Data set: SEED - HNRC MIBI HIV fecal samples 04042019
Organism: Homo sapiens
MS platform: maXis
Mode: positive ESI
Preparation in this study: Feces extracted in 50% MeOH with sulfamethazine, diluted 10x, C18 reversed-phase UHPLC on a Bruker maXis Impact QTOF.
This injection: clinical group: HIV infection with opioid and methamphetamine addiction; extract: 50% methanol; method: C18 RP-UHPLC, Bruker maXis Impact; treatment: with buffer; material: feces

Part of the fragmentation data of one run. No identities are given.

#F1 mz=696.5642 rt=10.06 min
414.305 ... 100
419.258 ... 35
339.273 ... 33
415.310 ... 26
321.261 ... 24
158.083 ... 20
416.316 ... 16
669.483 ... 14
201.163 ... 13
340.274 ... 12
215.180 ... 11
229.197 ... 10
627.439 ... 8
341.285 ... 8

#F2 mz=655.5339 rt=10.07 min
355.266 ... 100
309.261 ... 73
337.255 ... 48
357.283 ... 36
356.270 ... 33
251.240 ... 31
308.261 ... 29
245.156 ... 24
145.061 ... 19
227.143 ... 18
310.264 ... 17
145.103 ... 17
149.133 ... 16
413.307 ... 16

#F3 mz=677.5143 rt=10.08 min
677.515 ... 100
675.502 ... 47
590.480 ... 11
435.288 ... 10
436.289 ... 3
591.483 ... 3
659.502 ... 3
397.278 ... 3
348.255 ... 3
128.032 ... 2
357.281 ... 2
660.499 ... 2
395.263 ... 2
544.478 ... 1

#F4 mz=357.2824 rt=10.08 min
355.286 ... 100
161.135 ... 88
135.118 ... 83
145.103 ... 56
109.103 ... 56
121.106 ... 53
147.113 ... 52
175.150 ... 51
163.149 ... 45
357.284 ... 45
91.054 ... 39
149.136 ... 39
243.178 ... 39
185.131 ... 38

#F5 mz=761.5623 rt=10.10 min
761.562 ... 100
758.481 ... 22
758.538 ... 16
759.488 ... 11
723.499 ... 7
700.494 ... 5
759.545 ... 4
757.477 ... 4
701.519 ... 4
419.259 ... 3
724.498 ... 3
697.492 ... 3
698.490 ... 3
699.491 ... 3

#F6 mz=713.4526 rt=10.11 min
713.452 ... 100
710.542 ... 12
711.540 ... 9
414.303 ... 4
269.249 ... 3
356.267 ... 2
497.286 ... 2
355.271 ... 2
309.261 ... 2
149.134 ... 2
339.265 ... 2
227.144 ... 1
216.186 ... 1
337.173 ... 1

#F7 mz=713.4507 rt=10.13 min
713.452 ... 100
711.528 ... 48
269.249 ... 13
710.536 ... 13
414.305 ... 11
339.269 ... 5
598.454 ... 4
321.255 ... 3
357.279 ... 3
415.308 ... 3
309.258 ... 2
270.254 ... 2
158.081 ... 2
211.151 ... 2

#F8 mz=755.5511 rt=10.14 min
755.553 ... 100
269.250 ... 20
699.506 ... 15
697.484 ... 13
723.499 ... 9
698.485 ... 8
419.256 ... 7
697.603 ... 5
696.599 ... 4
724.510 ... 3
277.223 ... 3
270.250 ... 3
233.194 ... 3
700.503 ... 3

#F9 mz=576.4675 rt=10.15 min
576.467 ... 100
334.239 ... 7
277.216 ... 2
348.253 ... 2
89.059 ... 1
574.542 ... 1
165.091 ... 1
177.113 ... 1
184.888 ... 1

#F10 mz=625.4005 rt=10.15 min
622.035 ... 100
625.399 ... 39
623.038 ... 25
540.011 ... 11
558.023 ... 5
477.995 ... 5
476.000 ... 3
393.971 ... 3
455.992 ... 2
415.978 ... 2
413.982 ... 2
541.014 ... 2
331.957 ... 2
287.953 ... 1

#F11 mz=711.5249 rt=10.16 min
711.526 ... 100
269.250 ... 4
598.452 ... 2
414.302 ... 2
270.255 ... 1
355.260 ... 1
455.311 ... 1
454.297 ... 1
419.257 ... 1
215.180 ... 1
691.467 ... 1
337.172 ... 1
309.263 ... 1
625.404 ... 1

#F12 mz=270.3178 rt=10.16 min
270.318 ... 100
186.223 ... 37
254.253 ... 13
187.228 ... 8
85.100 ... 5

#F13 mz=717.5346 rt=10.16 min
717.535 ... 100
714.457 ... 53
715.458 ... 18
414.305 ... 16
339.272 ... 8
713.455 ... 6
598.461 ... 4
419.259 ... 4
416.312 ... 3
714.392 ... 3
430.296 ... 3
415.307 ... 3
215.185 ... 3
337.256 ... 2

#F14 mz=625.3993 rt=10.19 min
622.035 ... 100
625.399 ... 40
623.037 ... 25
540.012 ... 14
477.995 ... 5
393.974 ... 4
558.021 ... 3
541.015 ... 3
455.992 ... 3
475.996 ... 3
413.980 ... 2
331.957 ... 1
415.975 ... 1
351.961 ... 1

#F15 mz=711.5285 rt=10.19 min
711.531 ... 100
414.304 ... 16
269.251 ... 10
339.271 ... 7
598.451 ... 5
709.172 ... 4
215.180 ... 4
321.256 ... 3
454.290 ... 3
415.309 ... 3
229.159 ... 2
708.490 ... 2
635.509 ... 2
133.083 ... 2

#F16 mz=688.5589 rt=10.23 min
414.304 ... 100
339.271 ... 38
415.308 ... 22
321.259 ... 15
215.181 ... 13
340.272 ... 11
158.082 ... 11
135.118 ... 9
147.118 ... 8
229.198 ... 8
201.166 ... 7
211.148 ... 7
161.134 ... 7
229.160 ... 6

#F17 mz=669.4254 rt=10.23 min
669.425 ... 100
667.498 ... 74
666.626 ... 35
667.630 ... 18
269.249 ... 3
382.351 ... 3
598.452 ... 3
414.301 ... 2
417.238 ... 1
415.311 ... 1
667.401 ... 1
383.351 ... 1
339.275 ... 1
395.294 ... 1

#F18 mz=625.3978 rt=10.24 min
622.035 ... 100
625.399 ... 48
623.038 ... 26
540.012 ... 13
477.996 ... 6
558.020 ... 4
475.999 ... 4
393.976 ... 3
415.973 ... 3
541.016 ... 3
455.993 ... 2
413.982 ... 2
623.476 ... 2
269.250 ... 2

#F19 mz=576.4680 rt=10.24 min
576.465 ... 100
334.245 ... 5
133.088 ... 4
233.190 ... 4
573.455 ... 3
574.508 ... 3
335.240 ... 3
277.222 ... 2
278.222 ... 2
573.505 ... 2
559.388 ... 2
191.107 ... 2
165.093 ... 2
574.455 ... 2

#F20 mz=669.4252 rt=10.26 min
669.426 ... 100
666.625 ... 30
667.499 ... 28
667.628 ... 18
269.249 ... 5
417.238 ... 3
382.351 ... 3
629.381 ... 2
145.062 ... 1
666.481 ... 1
630.390 ... 1
255.207 ... 1
383.349 ... 1
311.295 ... 1

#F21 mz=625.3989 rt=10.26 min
622.034 ... 100
625.399 ... 35
623.038 ... 25
623.472 ... 20
540.011 ... 12
477.995 ... 5
558.024 ... 4
475.998 ... 3
393.974 ... 2
455.991 ... 2
413.979 ... 2
541.019 ... 2
331.955 ... 2
478.994 ... 1

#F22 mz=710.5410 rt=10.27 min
710.539 ... 100
414.304 ... 47
673.484 ... 45
417.244 ... 32
674.487 ... 18
339.272 ... 18
321.262 ... 17
651.505 ... 15
675.493 ... 12
215.183 ... 10
415.306 ... 8
419.249 ... 8
708.183 ... 6
592.539 ... 6

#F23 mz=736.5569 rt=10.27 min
736.558 ... 100
417.243 ... 10
699.501 ... 8
733.527 ... 7
734.525 ... 5
454.298 ... 4
677.520 ... 4
455.302 ... 4
418.244 ... 3
701.503 ... 3
661.532 ... 3
674.493 ... 3
673.492 ... 3
675.482 ... 2

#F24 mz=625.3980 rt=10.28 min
622.035 ... 100
625.399 ... 48
623.470 ... 38
623.039 ... 25
540.011 ... 14
477.992 ... 5
558.023 ... 4
476.001 ... 3
541.015 ... 2
393.973 ... 2
455.990 ... 2
413.982 ... 2
331.957 ... 2
415.979 ... 2

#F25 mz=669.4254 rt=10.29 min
669.425 ... 100
666.626 ... 30
667.496 ... 16
667.627 ... 15
414.303 ... 2
339.271 ... 2
629.381 ... 2
201.165 ... 1
666.530 ... 1
161.129 ... 1
269.251 ... 1
419.259 ... 1
216.920 ... 1
666.480 ... 1

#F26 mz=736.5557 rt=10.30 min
736.556 ... 100
699.500 ... 23
454.302 ... 12
700.507 ... 11
417.244 ... 5
677.522 ... 5
673.483 ... 4
733.526 ... 4
80.948 ... 4
701.516 ... 3
395.260 ... 3
678.519 ... 3
669.424 ... 2
675.501 ... 2

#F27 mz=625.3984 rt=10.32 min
622.035 ... 100
625.398 ... 47
623.039 ... 27
540.010 ... 11
623.471 ... 10
477.995 ... 5
558.022 ... 5
476.000 ... 3
393.973 ... 3
455.993 ... 3
541.013 ... 3
331.956 ... 2
413.982 ... 2
415.976 ... 1

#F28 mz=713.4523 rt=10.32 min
713.452 ... 100
414.304 ... 21
458.270 ... 12
710.536 ... 9
339.270 ... 6
711.542 ... 6
459.270 ... 5
415.307 ... 5
357.283 ... 4
158.081 ... 3
321.262 ... 3
355.262 ... 2
337.174 ... 2
215.177 ... 2

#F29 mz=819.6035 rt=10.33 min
819.604 ... 100
699.505 ... 6
816.619 ... 5
700.506 ... 4
677.518 ... 3
815.609 ... 3
283.266 ... 2
817.610 ... 2
284.268 ... 2
758.534 ... 2
678.525 ... 1
701.507 ... 1
651.507 ... 1
133.088 ... 1

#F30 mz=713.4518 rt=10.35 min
713.452 ... 100
458.268 ... 11
414.301 ... 7
710.541 ... 5
415.305 ... 3
711.495 ... 3
419.256 ... 2
711.546 ... 2
459.273 ... 2
211.154 ... 2
711.820 ... 2
339.271 ... 2
337.172 ... 1
321.259 ... 1

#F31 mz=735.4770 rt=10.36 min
699.501 ... 100
700.502 ... 46
732.558 ... 17
677.523 ... 16
80.949 ... 13
458.266 ... 11
701.510 ... 10
419.254 ... 9
417.242 ... 8
678.519 ... 7
731.544 ... 5
733.543 ... 5
612.463 ... 4
420.262 ... 4

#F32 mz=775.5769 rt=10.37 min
775.577 ... 100
772.589 ... 3
773.590 ... 2
612.466 ... 2
283.266 ... 1
284.268 ... 1
715.521 ... 1
355.074 ... 1
771.588 ... 1
714.522 ... 1
458.265 ... 1
285.008 ... 1

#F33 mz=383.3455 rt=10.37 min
383.346 ... 100
187.124 ... 49
188.128 ... 8
368.322 ... 7
186.116 ... 3
213.143 ... 3
200.130 ... 3
199.125 ... 2
173.111 ... 2
381.329 ... 2
369.325 ... 2
174.115 ... 2
172.100 ... 2
165.094 ... 1

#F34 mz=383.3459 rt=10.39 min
383.346 ... 100
187.124 ... 61
188.128 ... 9
368.321 ... 8
199.124 ... 5
186.117 ... 5
200.133 ... 4
213.141 ... 3
174.116 ... 2
369.324 ... 2
173.108 ... 1
201.139 ... 1
355.310 ... 1

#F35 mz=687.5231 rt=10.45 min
687.525 ... 100
685.447 ... 1
685.374 ... 1
321.238 ... 1
460.284 ... 1
355.068 ... 1
575.392 ... 1
628.438 ... 1
417.241 ... 1
626.407 ... 1
685.550 ... 1

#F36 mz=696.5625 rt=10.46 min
416.320 ... 100
341.286 ... 38
323.276 ... 36
417.322 ... 36
342.291 ... 13
324.280 ... 12
419.256 ... 9
149.135 ... 7
135.119 ... 7
76.041 ... 6
161.134 ... 6
414.303 ... 6
226.147 ... 5
213.164 ... 5

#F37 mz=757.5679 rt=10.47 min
757.567 ... 100
699.502 ... 15
419.256 ... 8
700.503 ... 5
701.507 ... 5
673.483 ... 2
339.160 ... 2
591.482 ... 2
725.514 ... 2
413.209 ... 2
702.514 ... 2
755.584 ... 1
327.232 ... 1
590.484 ... 1

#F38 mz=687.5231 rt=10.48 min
687.524 ... 100
684.527 ... 2
685.447 ... 1
685.550 ... 1
321.241 ... 1
685.405 ... 1

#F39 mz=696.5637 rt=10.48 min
416.318 ... 100
341.287 ... 40
323.276 ... 34
417.323 ... 28
342.292 ... 14
419.259 ... 8
177.129 ... 8
252.161 ... 7
324.278 ... 7
149.135 ... 7
414.303 ... 7
135.116 ... 6
418.326 ... 6
189.166 ... 6

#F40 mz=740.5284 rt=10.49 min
740.529 ... 100
699.497 ... 26
701.511 ... 25
419.257 ... 22
460.287 ... 20
700.509 ... 12
673.483 ... 11
737.561 ... 11
702.516 ... 10
420.261 ... 8
738.567 ... 8
679.531 ... 8
674.485 ... 7
461.285 ... 6

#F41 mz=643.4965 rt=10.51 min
643.497 ... 100
358.285 ... 2
641.372 ... 1
357.283 ... 1
355.270 ... 1
416.323 ... 1
149.132 ... 1

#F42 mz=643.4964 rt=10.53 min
643.496 ... 100
358.286 ... 2
357.282 ... 1
531.370 ... 1
641.377 ... 1
641.499 ... 1
201.162 ... 1
339.268 ... 1
147.122 ... 1
405.267 ... 1
283.270 ... 1
243.214 ... 1
233.190 ... 1
640.502 ... 1

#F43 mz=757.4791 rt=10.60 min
757.479 ... 100
699.500 ... 13
701.513 ... 8
700.503 ... 6
419.256 ... 5
702.524 ... 5
623.515 ... 4
755.553 ... 2

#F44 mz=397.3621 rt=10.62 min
397.360 ... 100
187.124 ... 50
382.338 ... 9
188.128 ... 6
213.140 ... 5
383.345 ... 3
186.116 ... 3
199.122 ... 2
395.346 ... 1
379.323 ... 1
174.116 ... 1
90.975 ... 1
200.129 ... 1

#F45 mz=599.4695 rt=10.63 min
599.471 ... 100
597.514 ... 8
597.341 ... 6
337.259 ... 6
355.276 ... 4
361.237 ... 3
309.259 ... 3
145.103 ... 3
362.238 ... 2

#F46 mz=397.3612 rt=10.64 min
397.362 ... 100
187.124 ... 48
382.336 ... 6
188.128 ... 6
213.141 ... 3
200.131 ... 3
174.117 ... 2
383.337 ... 2
186.116 ... 2
165.095 ... 2
395.358 ... 1
173.104 ... 1
201.134 ... 1
90.978 ... 1

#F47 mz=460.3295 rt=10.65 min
460.328 ... 100
194.028 ... 18
195.036 ... 10
457.318 ... 4
132.988 ... 2
197.032 ... 2

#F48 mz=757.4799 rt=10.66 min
757.479 ... 100
639.508 ... 14
640.503 ... 9
641.508 ... 3
419.259 ... 3
701.517 ... 2
158.964 ... 2
699.496 ... 2
702.518 ... 2
623.508 ... 2
754.509 ... 2

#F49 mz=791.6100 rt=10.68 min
791.609 ... 100
187.038 ... 6
788.609 ... 4
639.493 ... 2
626.479 ... 2
789.597 ... 2
675.510 ... 2
359.027 ... 2
787.596 ... 1
188.042 ... 1
713.457 ... 1
623.509 ... 1
624.557 ... 1

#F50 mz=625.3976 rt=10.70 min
622.035 ... 100
625.398 ... 86
623.037 ... 23
540.011 ... 10
477.994 ... 5
558.022 ... 4
455.991 ... 3
475.997 ... 3
393.980 ... 3
541.014 ... 2
413.985 ... 2
351.966 ... 2
478.997 ... 2
415.976 ... 1

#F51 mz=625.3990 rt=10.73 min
622.035 ... 100
625.398 ... 87
623.038 ... 22
540.010 ... 11
477.997 ... 7
558.024 ... 6
475.998 ... 3
393.977 ... 3
541.016 ... 3
415.977 ... 2
289.949 ... 1
455.993 ... 1
269.941 ... 1

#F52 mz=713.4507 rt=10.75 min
713.451 ... 100
414.304 ... 19
675.504 ... 6
339.268 ... 6
415.307 ... 3
80.948 ... 2
676.514 ... 2
653.511 ... 2
215.180 ... 2
711.471 ... 2
161.134 ... 2
321.263 ... 2
229.196 ... 2
306.205 ... 1

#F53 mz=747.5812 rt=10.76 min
747.580 ... 100
701.516 ... 27
702.516 ... 16
676.506 ... 7
703.523 ... 7
419.260 ... 4
704.539 ... 4
669.421 ... 4
687.491 ... 3
677.500 ... 3
417.247 ... 3
744.492 ... 3
745.563 ... 2

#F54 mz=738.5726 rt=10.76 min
738.571 ... 100
701.516 ... 17
679.536 ... 8
675.501 ... 6
702.518 ... 5
663.536 ... 5
417.243 ... 5
80.949 ... 4
676.510 ... 3
680.545 ... 3
454.294 ... 2
419.256 ... 2
455.304 ... 2
395.266 ... 2

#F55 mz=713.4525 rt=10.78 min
713.452 ... 100
675.498 ... 22
414.302 ... 13
676.503 ... 10
653.517 ... 6
80.949 ... 4
339.272 ... 4
419.260 ... 2
82.946 ... 2
654.519 ... 2
321.264 ... 2
229.162 ... 2
677.498 ... 2
211.149 ... 1

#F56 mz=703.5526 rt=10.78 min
703.556 ... 100
701.517 ... 23
419.260 ... 8
417.243 ... 7
449.296 ... 5
418.244 ... 2
639.490 ... 2
450.292 ... 1
355.067 ... 1
299.061 ... 1
223.065 ... 1
420.264 ... 1
429.096 ... 1
281.050 ... 1

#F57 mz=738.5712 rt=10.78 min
738.571 ... 100
701.514 ... 62
675.497 ... 29
702.519 ... 28
676.505 ... 24
679.532 ... 13
80.948 ... 8
419.256 ... 8
703.520 ... 8
417.247 ... 8
680.529 ... 6
735.471 ... 6
677.501 ... 6
420.251 ... 4

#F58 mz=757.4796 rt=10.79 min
757.481 ... 100
701.514 ... 37
702.517 ... 14
419.258 ... 7
679.529 ... 3
755.582 ... 3
703.530 ... 3
476.282 ... 2
754.551 ... 2
676.507 ... 2

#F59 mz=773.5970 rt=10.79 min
773.598 ... 100
702.516 ... 23
675.496 ... 10
703.533 ... 6
735.459 ... 6
701.505 ... 5
676.505 ... 5
493.324 ... 4
419.254 ... 3
713.455 ... 3
355.076 ... 3
429.100 ... 3
653.517 ... 3
770.525 ... 3

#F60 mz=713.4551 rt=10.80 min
713.451 ... 100
675.499 ... 32
676.503 ... 14
653.519 ... 12
80.949 ... 8
419.255 ... 5
677.506 ... 4
711.474 ... 4
654.522 ... 4
414.301 ... 3
82.945 ... 3
339.267 ... 2
420.272 ... 1
321.262 ... 1
